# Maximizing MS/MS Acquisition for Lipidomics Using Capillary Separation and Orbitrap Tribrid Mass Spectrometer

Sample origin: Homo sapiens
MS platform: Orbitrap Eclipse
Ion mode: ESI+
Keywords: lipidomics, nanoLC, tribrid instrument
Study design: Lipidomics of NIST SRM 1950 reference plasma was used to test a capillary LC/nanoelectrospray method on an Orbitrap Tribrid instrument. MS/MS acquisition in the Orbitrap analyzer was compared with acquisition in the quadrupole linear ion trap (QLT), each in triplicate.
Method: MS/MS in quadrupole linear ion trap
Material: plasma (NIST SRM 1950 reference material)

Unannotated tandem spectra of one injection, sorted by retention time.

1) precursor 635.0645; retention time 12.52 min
62.022 ... 55
121.008 ... 34
122.936 ... 19
184.152 ... 22
201.008 ... 23
216.118 ... 23
225.262 ... 21
381.320 ... 22
409.281 ... 19
412.044 ... 36
430.147 ... 27
435.163 ... 26
437.132 ... 18
453.218 ... 59
454.949 ... 19
521.468 ... 26
522.244 ... 18
543.432 ... 21
579.200 ... 44
616.940 ... 62
617.267 ... 100
617.941 ... 49

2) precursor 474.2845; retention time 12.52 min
59.961 ... 18
119.063 ... 100
120.077 ... 36
128.968 ... 5
133.002 ... 7
134.997 ... 11
458.250 ... 4

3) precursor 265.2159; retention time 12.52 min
56.975 ... 100
69.051 ... 62
81.005 ... 46
84.977 ... 28
95.075 ... 57
97.072 ... 26
104.995 ... 36
107.105 ... 63
109.127 ... 36
121.046 ... 41
133.070 ... 47
135.067 ... 63
137.108 ... 24
145.065 ... 26
149.061 ... 43
160.975 ... 24
163.072 ... 29
205.233 ... 31
219.121 ... 36
223.052 ... 31
229.029 ... 24
247.164 ... 29

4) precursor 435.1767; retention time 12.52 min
68.974 ... 5
77.008 ... 5
99.000 ... 61
119.023 ... 100
120.051 ... 67
121.112 ... 33
123.056 ... 7
128.934 ... 5
132.996 ... 5
134.995 ... 24
136.049 ... 25
137.025 ... 15
202.095 ... 11
208.837 ... 5
210.965 ... 12
267.070 ... 6
285.072 ... 6
323.066 ... 17
335.237 ... 7
375.180 ... 6
417.324 ... 9
418.151 ... 9

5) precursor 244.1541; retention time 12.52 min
54.950 ... 100
56.988 ... 9
57.947 ... 7
73.025 ... 27
81.005 ... 7
84.955 ... 16
94.967 ... 5
111.936 ... 19
117.091 ... 5
121.062 ... 7
129.940 ... 9
132.055 ... 12
141.024 ... 7
144.097 ... 7
157.915 ... 8
159.993 ... 54
161.975 ... 9
170.147 ... 8
188.053 ... 10
213.982 ... 10
216.015 ... 29
226.134 ... 19

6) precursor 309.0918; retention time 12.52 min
56.969 ... 20
58.934 ... 100
69.021 ... 7
81.008 ... 6
83.084 ... 8
85.031 ... 6
95.066 ... 7
99.092 ... 5
107.106 ... 10
109.096 ... 13
111.004 ... 6
115.044 ... 6
121.129 ... 7
123.032 ... 72
127.115 ... 6
133.023 ... 7
135.066 ... 7
184.038 ... 6
202.161 ... 6
207.051 ... 10
213.036 ... 9
291.174 ... 20

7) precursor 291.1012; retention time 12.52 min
55.022 ... 6
56.939 ... 11
58.916 ... 12
81.065 ... 10
97.084 ... 6
101.017 ... 58
102.100 ... 8
121.039 ... 10
123.086 ... 100
133.071 ... 6
135.023 ... 7
145.043 ... 9
147.135 ... 6
148.989 ... 14
162.977 ... 7
191.060 ... 10
197.082 ... 12
201.913 ... 7
215.116 ... 7
237.149 ... 9
247.258 ... 9
275.122 ... 11

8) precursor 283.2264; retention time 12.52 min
54.969 ... 11
88.089 ... 37
119.090 ... 5
141.987 ... 100

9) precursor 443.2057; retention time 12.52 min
71.015 ... 10
119.142 ... 10
120.088 ... 5
121.061 ... 6
139.149 ... 13
185.128 ... 20
203.101 ... 100

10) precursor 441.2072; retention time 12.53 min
58.943 ... 16
80.972 ... 8
99.038 ... 35
100.024 ... 19
102.082 ... 25
119.053 ... 100
120.109 ... 44
123.103 ... 30
159.118 ... 9
177.063 ... 8
184.108 ... 12
201.907 ... 15
216.133 ... 25
216.992 ... 8
284.808 ... 8
285.258 ... 13
301.154 ... 8
315.112 ... 7
334.690 ... 15
335.139 ... 38
352.910 ... 9
392.389 ... 21

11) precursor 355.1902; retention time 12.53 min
56.993 ... 8
73.053 ... 71
91.029 ... 58
101.094 ... 4
103.020 ... 5
107.118 ... 5
109.024 ... 5
119.073 ... 31
123.056 ... 5
135.097 ... 13
144.984 ... 8
157.038 ... 11
159.111 ... 7
161.067 ... 7
173.043 ... 5
185.077 ... 6
207.149 ... 5
249.187 ... 5
268.944 ... 14
285.077 ... 100
299.095 ... 4
337.205 ... 9

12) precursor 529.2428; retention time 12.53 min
73.990 ... 5
100.128 ... 7
116.155 ... 53
119.056 ... 100
120.127 ... 28
123.088 ... 6
132.977 ... 6
369.326 ... 13
372.155 ... 5
459.232 ... 4
495.299 ... 4
512.218 ... 7
512.780 ... 6

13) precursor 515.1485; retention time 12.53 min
83.119 ... 9
100.096 ... 100
101.138 ... 30
119.138 ... 51
120.061 ... 13
120.963 ... 11

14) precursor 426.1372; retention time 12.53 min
57.003 ... 33
69.056 ... 34
89.093 ... 26
98.988 ... 37
100.105 ... 23
101.018 ... 70
123.045 ... 66
164.895 ... 25
202.055 ... 69
210.115 ... 24
225.222 ... 25
229.013 ... 100
265.098 ... 22
270.782 ... 57
271.148 ... 76
285.348 ... 30
345.116 ... 27
349.006 ... 26
385.343 ... 30
394.197 ... 22
408.478 ... 25
408.995 ... 43

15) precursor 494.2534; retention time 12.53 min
80.083 ... 100
81.104 ... 8
95.085 ... 8
97.059 ... 13
119.052 ... 55
132.947 ... 12
135.081 ... 22
184.012 ... 27
201.933 ... 19
207.214 ... 10
223.260 ... 15
246.056 ... 8
256.126 ... 10
283.994 ... 9
284.848 ... 18
335.386 ... 12
365.182 ... 10
385.280 ... 8
448.236 ... 9
460.855 ... 10
476.327 ... 13
477.344 ... 8

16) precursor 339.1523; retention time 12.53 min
57.016 ... 30
68.972 ... 11
85.086 ... 10
95.126 ... 23
111.093 ... 20
121.029 ... 17
122.929 ... 10
125.035 ... 14
133.007 ... 90
171.192 ... 10
180.032 ... 23
181.175 ... 11
189.141 ... 14
195.159 ... 11
203.011 ... 9
204.939 ... 30
215.192 ... 13
221.155 ... 63
253.093 ... 10
261.189 ... 11
279.123 ... 15
321.124 ... 100

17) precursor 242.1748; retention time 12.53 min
57.075 ... 15
67.095 ... 9
68.969 ... 7
80.931 ... 5
85.026 ... 7
85.987 ... 14
87.964 ... 35
95.130 ... 10
110.091 ... 7
110.997 ... 6
116.919 ... 10
122.056 ... 7
125.948 ... 7
130.036 ... 6
157.978 ... 12
159.849 ... 6
176.131 ... 6
186.177 ... 6
200.130 ... 14
213.967 ... 7
215.995 ... 6
242.173 ... 100

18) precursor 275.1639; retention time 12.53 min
57.039 ... 12
69.021 ... 6
71.059 ... 8
80.972 ... 6
85.083 ... 9
95.051 ... 12
105.038 ... 100
107.066 ... 7
109.022 ... 9
121.026 ... 8
123.119 ... 7
135.027 ... 6
148.906 ... 7
159.046 ... 5
175.024 ... 12
187.067 ... 5
197.030 ... 51
215.134 ... 8
217.230 ... 5
247.203 ... 5
257.055 ... 22

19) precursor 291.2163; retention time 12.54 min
56.935 ... 12
70.987 ... 5
85.108 ... 5
95.072 ... 9
104.988 ... 12
109.123 ... 10
119.128 ... 5
121.064 ... 100
123.100 ... 8
133.025 ... 6
151.049 ... 5
165.016 ... 6
175.106 ... 8
179.171 ... 8
197.093 ... 35
213.071 ... 7
218.889 ... 5
231.036 ... 7
235.022 ... 5
243.192 ... 7
255.044 ... 5
273.042 ... 9

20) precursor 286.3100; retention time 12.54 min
55.032 ... 5
56.979 ... 18
69.064 ... 14
71.049 ... 10
84.041 ... 7
85.011 ... 9
86.037 ... 4
97.049 ... 7
109.053 ... 8
111.994 ... 5
121.129 ... 5
123.131 ... 8
135.034 ... 25
151.004 ... 4
163.025 ... 5
172.953 ... 6
201.107 ... 100
219.018 ... 5
244.241 ... 4
251.235 ... 15
268.260 ... 37
269.131 ... 5

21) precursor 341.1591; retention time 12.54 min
54.936 ... 23
71.082 ... 17
73.069 ... 78
73.983 ... 20
81.004 ... 22
83.076 ... 20
84.963 ... 44
91.077 ... 75
92.021 ... 32
96.984 ... 21
99.107 ... 100
100.029 ... 57
107.055 ... 20
123.072 ... 20
145.123 ... 14
176.984 ... 19
202.181 ... 14
217.034 ... 13
264.923 ... 16
289.265 ... 14
307.298 ... 15
325.993 ... 64

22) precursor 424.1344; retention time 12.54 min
57.033 ... 8
99.085 ... 100
102.104 ... 6
123.086 ... 11
136.028 ... 9
142.031 ... 4
170.997 ... 5
226.192 ... 6
265.860 ... 5
273.199 ... 4
283.220 ... 6
301.024 ... 4
351.960 ... 6
361.354 ... 4
382.055 ... 4
388.158 ... 4
406.185 ... 5

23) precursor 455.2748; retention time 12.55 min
80.987 ... 6
83.994 ... 7
86.028 ... 24
110.060 ... 6
119.159 ... 11
120.955 ... 8
123.094 ... 100
149.037 ... 11
164.929 ... 6
167.036 ... 8
168.043 ... 59
200.935 ... 7
213.111 ... 8
221.076 ... 7
231.178 ... 12
241.112 ... 7
285.851 ... 7
317.162 ... 6
395.223 ... 7
409.106 ... 8
437.019 ... 16
437.447 ... 17

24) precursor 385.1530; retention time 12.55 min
83.065 ... 7
101.050 ... 4
174.979 ... 22
227.065 ... 7
231.025 ... 9
275.023 ... 11
331.111 ... 100

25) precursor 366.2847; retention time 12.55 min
58.013 ... 19
58.978 ... 71
66.962 ... 19
81.105 ... 36
83.048 ... 19
85.053 ... 34
88.110 ... 41
95.090 ... 40
101.039 ... 100
115.003 ... 28
120.930 ... 21
122.968 ... 20
133.054 ... 21
144.941 ... 22
170.119 ... 21
202.054 ... 60
232.121 ... 19
264.059 ... 23
302.246 ... 21
303.341 ... 21
348.269 ... 70
349.298 ... 21

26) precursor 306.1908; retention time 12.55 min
54.893 ... 15
56.944 ... 11
69.052 ... 6
73.073 ... 19
84.088 ... 8
93.082 ... 6
95.121 ... 9
98.981 ... 100
107.049 ... 7
113.143 ... 12
119.055 ... 7
164.100 ... 8
165.039 ... 10
183.997 ... 6
188.155 ... 6
246.186 ... 6
252.219 ... 6
253.097 ... 6
264.091 ... 9
278.059 ... 10
288.120 ... 11
288.965 ... 6

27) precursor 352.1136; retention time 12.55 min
55.036 ... 5
81.079 ... 6
99.017 ... 100
101.064 ... 7
102.008 ... 6
171.070 ... 5
193.978 ... 4
202.078 ... 9
335.168 ... 4

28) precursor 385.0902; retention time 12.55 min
73.034 ... 6
91.072 ... 9
99.018 ... 7
119.080 ... 100
120.063 ... 62
148.969 ... 6
167.007 ... 5
220.835 ... 4
222.099 ... 13
225.149 ... 21
226.095 ... 27
227.844 ... 4
239.061 ... 11
240.018 ... 17
245.111 ... 4
299.000 ... 5
299.970 ... 10

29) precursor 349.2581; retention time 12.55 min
56.971 ... 18
81.076 ... 9
99.004 ... 14
117.087 ... 9
119.006 ... 9
120.960 ... 16
123.151 ... 14
145.048 ... 7
147.055 ... 100
149.033 ... 28
162.911 ... 7
175.032 ... 7
184.195 ... 9
185.092 ... 8
229.000 ... 13
235.142 ... 8
260.035 ... 6
285.177 ... 8
289.092 ... 12
313.046 ... 9
331.264 ... 22
332.132 ... 8

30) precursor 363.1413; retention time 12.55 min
56.915 ... 25
81.113 ... 22
84.078 ... 15
102.080 ... 24
123.129 ... 51
124.142 ... 6
143.037 ... 37
144.999 ... 12
148.983 ... 40
159.004 ... 7
184.142 ... 18
192.966 ... 8
202.040 ... 54
216.080 ... 24
245.192 ... 8
250.977 ... 6
284.064 ... 6
284.716 ... 31
285.275 ... 8
302.239 ... 5
345.131 ... 9
363.144 ... 100
